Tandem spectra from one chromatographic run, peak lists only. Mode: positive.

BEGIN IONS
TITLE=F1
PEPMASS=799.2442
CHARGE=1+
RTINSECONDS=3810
184.0304 565
185.0515 54
421.4248 42
483.4964 42
592.6562 44
613.6979 78
618.8845 40
657.7731 193
658.8600 119
674.8682 61
675.6664 48
711.1339 60
711.7990 46
738.6777 154
739.6538 999
740.6962 198
741.8293 52
755.6187 190
763.9581 42
780.9651 155
781.7714 238
END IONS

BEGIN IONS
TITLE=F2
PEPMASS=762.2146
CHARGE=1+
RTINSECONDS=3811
147.0653 77
149.0446 160
151.0413 54
184.0729 999
185.0766 125
221.0840 120
222.0845 50
223.0800 71
225.0429 57
281.0507 157
282.0511 110
283.0479 188
284.0483 57
299.0612 73
300.0614 51
301.0588 101
341.0165 69
342.0177 70
343.0149 165
344.0155 55
345.0116 54
356.0697 42
357.0669 86
361.0251 75
417.0334 98
418.0344 56
419.0323 53
END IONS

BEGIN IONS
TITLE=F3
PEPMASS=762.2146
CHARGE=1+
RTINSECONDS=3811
184.0380 448
184.9951 75
281.0768 583
282.0907 479
283.0818 838
284.0826 271
285.0728 172
299.0308 95
301.0438 89
341.0107 89
342.0706 78
343.0612 178
344.0645 76
345.1369 74
355.1528 57
356.1302 76
357.1160 160
358.1105 72
359.1083 56
417.0961 81
418.1796 49
429.1545 121
430.1788 183
431.1636 498
432.1423 258
433.1336 292
503.1843 108
504.2050 208
505.1882 747
506.2056 554
507.1849 710
619.7436 102
620.7265 999
621.7113 114
743.8573 50
745.1088 62
END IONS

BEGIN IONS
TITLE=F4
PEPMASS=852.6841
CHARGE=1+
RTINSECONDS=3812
184.0732 152
185.0769 9
852.6887 999
END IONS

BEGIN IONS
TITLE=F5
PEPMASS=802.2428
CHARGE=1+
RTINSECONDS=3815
184.0328 999
185.1000 115
489.1959 40
603.7004 61
660.8311 61
661.7884 189
759.6801 50
783.7018 59
784.7615 44
END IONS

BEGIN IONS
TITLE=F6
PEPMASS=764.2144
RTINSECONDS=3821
184.0103 36
281.0323 140
282.0375 150
283.0139 384
284.0229 215
285.0176 195
286.0307 48
286.9944 23
301.0603 42
302.0659 25
303.0450 25
343.0264 67
344.0164 42
345.0042 57
357.0947 56
358.0750 46
359.0728 57
407.4227 47
418.0328 23
419.0679 37
430.1078 37
431.1134 131
432.1116 137
433.1229 190
434.1519 98
435.0937 54
504.1699 26
505.1654 134
506.1579 216
507.1500 367
508.1354 220
509.1172 196
665.6282 32
746.0001 33
747.0897 45
764.2203 999
END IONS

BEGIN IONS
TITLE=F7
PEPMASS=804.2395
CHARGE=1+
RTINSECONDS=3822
183.9915 999
184.9869 78
605.6119 319
662.7012 212
663.7527 160
680.7161 634
785.8087 98
786.7501 46
END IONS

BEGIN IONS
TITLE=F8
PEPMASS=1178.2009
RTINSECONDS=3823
572.4409 51
601.3153 48
833.0537 76
907.0040 44
927.9756 41
953.0566 58
967.2516 67
1039.0654 40
1040.4061 85
1041.1401 420
1055.0466 187
1071.1229 167
1119.8547 105
1120.7041 50
1129.0916 666
1133.8849 59
1142.3566 95
1143.2253 392
1145.0610 220
1159.9319 163
1161.0585 999
END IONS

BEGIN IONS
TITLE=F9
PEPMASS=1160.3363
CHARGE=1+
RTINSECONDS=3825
265.9048 202
282.1654 205
294.9957 262
348.2562 374
355.1091 753
356.1400 529
371.2405 362
402.4217 218
429.1360 671
430.0541 260
578.1991 349
671.1219 259
697.8713 270
699.6380 261
832.3878 262
833.8663 378
842.1314 199
855.7766 226
872.8496 342
877.7177 872
918.9842 197
925.7849 187
928.2244 222
936.6841 209
949.9680 206
1021.9378 287
1047.9263 210
1074.4215 289
1076.6498 311
1099.9358 317
1111.5906 584
1112.2996 999
1125.4541 274
1126.2019 727
1143.0176 345
1144.0693 947
END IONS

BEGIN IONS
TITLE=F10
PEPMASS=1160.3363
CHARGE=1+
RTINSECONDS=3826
341.1090 133
355.0553 740
429.1826 806
445.1677 182
503.0424 166
524.1876 107
525.4916 106
535.3428 89
547.2641 106
577.0954 140
636.2756 99
650.9632 194
722.8392 86
796.5856 143
815.6957 89
839.8668 117
852.7220 100
859.7701 94
860.8073 129
874.0508 82
910.9175 79
985.6677 102
990.3166 219
1054.9725 116
1072.0388 103
1075.7035 81
1078.3875 87
1086.9618 80
1098.8416 122
1100.6855 403
1110.4170 131
1111.3260 999
1123.9779 88
1125.1578 479
1141.8455 466
1142.8507 586
END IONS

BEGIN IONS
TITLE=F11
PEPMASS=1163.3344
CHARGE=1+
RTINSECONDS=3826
282.2006 168
355.1877 349
356.2351 253
357.3895 241
430.1926 187
503.2438 201
504.4434 164
505.3130 126
637.4367 156
640.6142 130
787.8713 230
825.8259 135
837.5988 164
863.7698 130
872.0629 160
907.9852 213
923.5826 170
924.2370 151
975.4984 132
1065.3007 190
1076.2379 167
1083.9583 142
1101.0457 188
1103.1536 230
1104.6493 290
1113.3724 190
1114.3038 999
1116.1902 172
1118.9465 133
1127.7002 122
1128.5353 207
1132.1241 136
1145.4297 279
1146.1946 122
1147.0153 178
1147.9764 338
END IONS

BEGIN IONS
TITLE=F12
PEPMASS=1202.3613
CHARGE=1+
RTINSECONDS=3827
521.7610 209
547.6046 356
548.4216 177
549.1518 175
596.6111 164
597.4870 350
618.5744 157
707.4717 247
798.8661 209
805.8564 183
819.1259 181
837.8755 174
838.4927 223
866.8192 194
870.8044 244
899.1431 284
900.1017 182
919.6709 288
931.7178 254
964.9695 166
1009.7537 220
1016.2662 333
1017.0377 172
1041.8910 232
1067.2793 151
1092.4644 205
1104.2064 244
1115.1628 652
1116.1262 172
1142.0963 389
1143.1630 678
1144.6439 390
1160.3479 215
1185.2476 999
1185.9645 926
1194.2141 149
END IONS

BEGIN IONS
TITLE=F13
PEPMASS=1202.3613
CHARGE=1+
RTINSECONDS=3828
480.4379 169
547.4307 170
549.2186 764
551.4494 185
555.4342 174
575.5033 255
601.5768 328
740.3824 212
779.6458 392
853.8572 203
855.8471 269
868.3347 191
870.1382 290
870.8617 181
878.2047 201
937.0100 227
988.7207 192
1040.0743 175
1040.8450 618
1056.0398 171
1082.8842 179
1090.8182 256
1114.0314 190
1117.7736 621
1125.9464 195
1126.6199 223
1131.8278 225
1140.3074 331
1142.2441 721
1142.8639 313
1144.1129 214
1160.6055 172
1166.1155 258
1167.2477 226
1184.1255 999
1185.1343 675
END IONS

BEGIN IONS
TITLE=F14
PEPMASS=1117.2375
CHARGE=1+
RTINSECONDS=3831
622.7105 554
893.1837 104
906.5059 71
907.1763 208
980.2436 63
981.1964 324
993.5264 48
994.5077 231
995.1776 827
1010.1638 156
1011.1305 774
1068.3866 104
1069.1913 641
1083.0640 999
1084.3210 86
1085.1914 179
1100.0231 92
1101.1761 439
END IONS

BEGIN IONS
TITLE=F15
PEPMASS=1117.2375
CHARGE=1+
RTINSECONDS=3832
838.7585 49
892.1354 48
905.2082 76
906.0864 289
919.9987 47
979.4110 99
980.1623 332
993.1559 232
994.2194 990
1009.2526 185
1010.2172 680
1057.6824 58
1067.7183 182
1068.3265 473
1081.3608 184
1082.2245 999
1083.1381 43
1084.2762 182
1099.0326 88
1100.1221 477
END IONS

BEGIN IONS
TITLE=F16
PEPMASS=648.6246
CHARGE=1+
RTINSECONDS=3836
630.6476 999
631.6346 78
648.6153 606
END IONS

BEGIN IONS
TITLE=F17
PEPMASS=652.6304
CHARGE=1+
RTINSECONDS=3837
106.0553 136
133.0861 300
244.0154 133
273.9115 120
294.3163 250
299.0004 123
311.2958 121
312.3268 284
449.9359 103
455.4138 122
553.4106 113
634.6492 999
651.0065 132
END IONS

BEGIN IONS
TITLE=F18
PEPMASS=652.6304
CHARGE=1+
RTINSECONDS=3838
592.3387 27
634.7115 593
635.5057 178
652.6267 999
END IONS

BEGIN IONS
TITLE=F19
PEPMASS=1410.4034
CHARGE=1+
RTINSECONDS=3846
557.4386 100
749.8690 355
809.7881 203
838.5504 542
851.8096 233
863.5344 89
903.6627 625
1039.8025 342
1061.0413 798
1193.7615 322
1225.7574 545
1320.5642 360
1392.9164 999
1394.2754 320
END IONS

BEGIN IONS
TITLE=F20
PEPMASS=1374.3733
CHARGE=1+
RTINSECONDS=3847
431.0827 5
1339.3475 15
1374.3853 999
END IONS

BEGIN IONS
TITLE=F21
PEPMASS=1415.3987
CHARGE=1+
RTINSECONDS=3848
521.6537 62
547.7100 89
654.6453 53
689.5245 57
745.6740 148
809.5586 81
812.8234 71
817.5139 72
821.6764 112
825.5104 365
838.8191 51
843.5316 999
851.5417 410
855.7784 60
868.3441 52
869.6495 512
877.5824 119
902.1207 87
1045.4027 51
1076.8723 71
1085.6034 104
1097.2040 85
1131.6863 130
1133.1261 67
1184.8574 62
1193.1459 248
1218.2408 115
1266.6519 95
1267.4579 225
1268.4342 68
1275.3293 60
1289.9528 93
1355.5459 92
1396.8610 161
1399.4294 100
1400.4089 140
END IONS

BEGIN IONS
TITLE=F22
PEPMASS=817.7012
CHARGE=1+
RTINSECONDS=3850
184.0354 999
185.0127 236
185.9946 71
799.7834 256
END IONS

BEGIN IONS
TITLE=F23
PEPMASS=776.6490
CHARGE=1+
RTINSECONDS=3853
183.9701 999
392.2693 56
591.5858 46
635.6332 68
END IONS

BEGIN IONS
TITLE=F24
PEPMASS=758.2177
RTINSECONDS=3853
147.0655 132
149.0447 232
184.0731 999
207.0320 64
221.0842 276
225.0426 112
239.0950 57
281.0508 653
299.0612 325
326.9654 55
339.2890 508
341.0173 426
344.9756 46
355.0692 321
359.0283 212
364.2610 63
367.3200 536
392.2921 91
395.3513 386
415.0362 382
420.3232 89
429.0880 189
475.0026 43
503.1065 79
END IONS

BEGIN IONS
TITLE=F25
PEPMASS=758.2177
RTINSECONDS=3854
184.0132 140
221.0515 53
281.0330 999
298.9969 105
339.3161 105
341.0410 200
355.0765 153
364.2859 273
367.3573 128
392.3419 453
395.4009 108
415.1006 85
420.3691 493
429.0911 548
503.1438 992
698.5513 52
739.7306 72
740.7632 243
END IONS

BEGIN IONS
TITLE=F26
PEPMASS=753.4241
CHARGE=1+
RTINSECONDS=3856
340.0297 220
361.4059 385
379.3630 999
736.2812 242
END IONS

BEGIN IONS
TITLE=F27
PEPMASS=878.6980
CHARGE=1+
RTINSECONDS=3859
183.9888 999
737.7433 660
818.7512 54
819.7080 133
END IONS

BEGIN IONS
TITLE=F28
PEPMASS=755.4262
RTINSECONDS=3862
265.2802 45
340.0391 124
341.0456 66
341.9979 219
361.3939 380
362.4001 160
363.4096 186
379.4096 999
380.4195 395
381.3866 691
696.5696 41
737.6516 208
738.4145 516
END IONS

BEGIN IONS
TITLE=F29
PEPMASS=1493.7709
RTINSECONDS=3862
470.5071 95
599.5957 82
622.4479 57
647.6653 108
709.5287 77
719.4888 235
795.6887 155
824.8315 46
825.8851 102
847.6162 113
859.8066 80
871.4983 217
873.6090 193
876.3242 80
878.5232 44
882.4124 44
883.4586 94
891.6840 999
892.2959 46
895.5981 54
903.6190 320
919.7753 197
920.5300 73
921.4901 258
1022.5793 95
1054.4291 94
1192.9482 83
1205.8818 47
1213.6431 121
1345.3059 109
1391.4985 83
1420.3075 137
1426.9886 58
1433.4758 63
1434.1866 56
1476.2571 198
END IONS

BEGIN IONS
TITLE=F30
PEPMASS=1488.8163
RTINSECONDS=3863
655.3696 116
673.0565 58
709.9388 176
787.7505 175
792.4589 239
794.7990 95
807.5024 76
814.6906 178
825.0254 100
864.4181 253
874.7418 101
898.0297 195
898.9803 182
899.7535 351
900.5408 61
914.8169 42
916.8275 184
959.9821 105
992.7480 58
1049.9604 67
1069.8495 96
1152.7789 76
1180.3259 105
1209.2697 156
1335.1566 316
1348.4496 268
1351.3263 176
1354.0959 70
1357.2887 187
1358.4779 65
1401.8986 184
1404.1519 304
1407.0275 305
1429.2379 183
1443.6173 180
1470.9453 999
END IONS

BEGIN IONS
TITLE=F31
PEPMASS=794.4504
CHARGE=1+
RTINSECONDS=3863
120.9658 55
146.9815 156
164.0080 83
184.0729 999
589.5560 51
735.5295 125
751.5570 93
END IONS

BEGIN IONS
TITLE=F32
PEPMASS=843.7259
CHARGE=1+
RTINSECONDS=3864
183.9819 999
783.7469 43
825.8201 136
843.7300 129
END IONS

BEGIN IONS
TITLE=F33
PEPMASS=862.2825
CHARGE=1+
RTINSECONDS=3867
206.9639 76
237.0074 999
311.0728 141
355.0494 87
371.0483 109
385.0887 45
429.0754 42
445.1171 70
459.1382 55
474.4072 52
475.3782 57
607.1326 53
803.7045 55
END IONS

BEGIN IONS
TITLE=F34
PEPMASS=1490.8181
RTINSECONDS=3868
593.3520 133
597.4371 138
724.4967 140
774.8077 207
806.5243 278
839.9668 61
873.4690 678
874.5790 685
888.4955 114
898.4155 207
899.5116 999
900.5092 870
901.6362 162
926.6539 56
929.6194 223
1054.7089 68
1065.4436 226
1121.1985 300
1142.0549 61
1188.7443 337
1207.4972 93
1209.8922 211
1210.6567 681
1214.9692 336
1386.9775 195
1417.1044 42
1473.4377 541
END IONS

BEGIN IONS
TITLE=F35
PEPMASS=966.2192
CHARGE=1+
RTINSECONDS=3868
147.0654 458
149.0446 881
150.0431 77
167.0551 61
207.0317 133
221.0839 875
222.0848 206
225.0424 234
226.0437 54
237.0790 79
239.0943 221
266.9986 58
281.0511 243
282.0511 94
285.0089 60
299.0599 98
326.9672 66
341.0181 126
342.0174 77
355.0687 104
356.0694 52
359.0285 64
400.9829 167
401.9829 121
460.9504 258
461.9507 205
475.0029 84
476.0028 96
534.9696 312
535.9699 338
594.9355 391
595.9363 460
608.9858 55
609.9876 83
668.9546 513
669.9552 999
END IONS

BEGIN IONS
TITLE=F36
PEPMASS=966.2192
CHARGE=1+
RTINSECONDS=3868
147.0654 376
149.0446 708
167.0551 50
207.0319 130
221.0840 773
225.0425 201
237.0792 62
239.0947 171
266.9991 50
281.0505 245
285.0093 64
299.0611 124
326.9656 49
341.0172 127
344.9756 51
355.0695 112
359.0269 66
400.9835 210
415.0364 73
418.9934 48
460.9504 339
475.0027 127
534.9688 492
594.9353 628
608.9874 96
668.9545 999
683.0050 48
END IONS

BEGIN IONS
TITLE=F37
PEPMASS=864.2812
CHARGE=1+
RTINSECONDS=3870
146.9816 151
184.0729 337
237.0789 999
238.0793 246
239.0752 230
292.2990 51
311.0963 41
680.6296 683
681.6375 252
804.6232 241
805.6291 94
END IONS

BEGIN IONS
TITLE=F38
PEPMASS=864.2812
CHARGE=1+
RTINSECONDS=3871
206.9388 41
237.0070 399
238.0050 125
239.0123 133
311.0688 60
680.7000 58
681.6295 75
684.6855 188
702.7113 71
782.5350 49
804.6663 999
805.6567 602
END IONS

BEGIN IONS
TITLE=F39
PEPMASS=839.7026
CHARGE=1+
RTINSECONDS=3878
146.9819 234
184.0733 73
280.3000 218
281.3033 143
292.2998 999
293.3031 732
294.3062 44
310.3102 93
311.3136 68
634.6498 53
656.6312 687
657.6347 236
659.6526 145
661.6690 77
780.6229 362
781.6287 130
END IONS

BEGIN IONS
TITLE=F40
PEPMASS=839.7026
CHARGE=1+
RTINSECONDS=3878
647.8152 59
658.9218 234
659.8039 999
661.7796 103
676.8980 107
677.7924 397
780.0839 97
780.7478 941
END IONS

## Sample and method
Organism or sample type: Homo sapiens
Instrument: LTQ Orbitrap Velos
This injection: time: 3 hours; method: lipidomics, positive mode; treatment: MERS-CoV delta16 mutant infection; material: Calu-3 2B4 cells
Project: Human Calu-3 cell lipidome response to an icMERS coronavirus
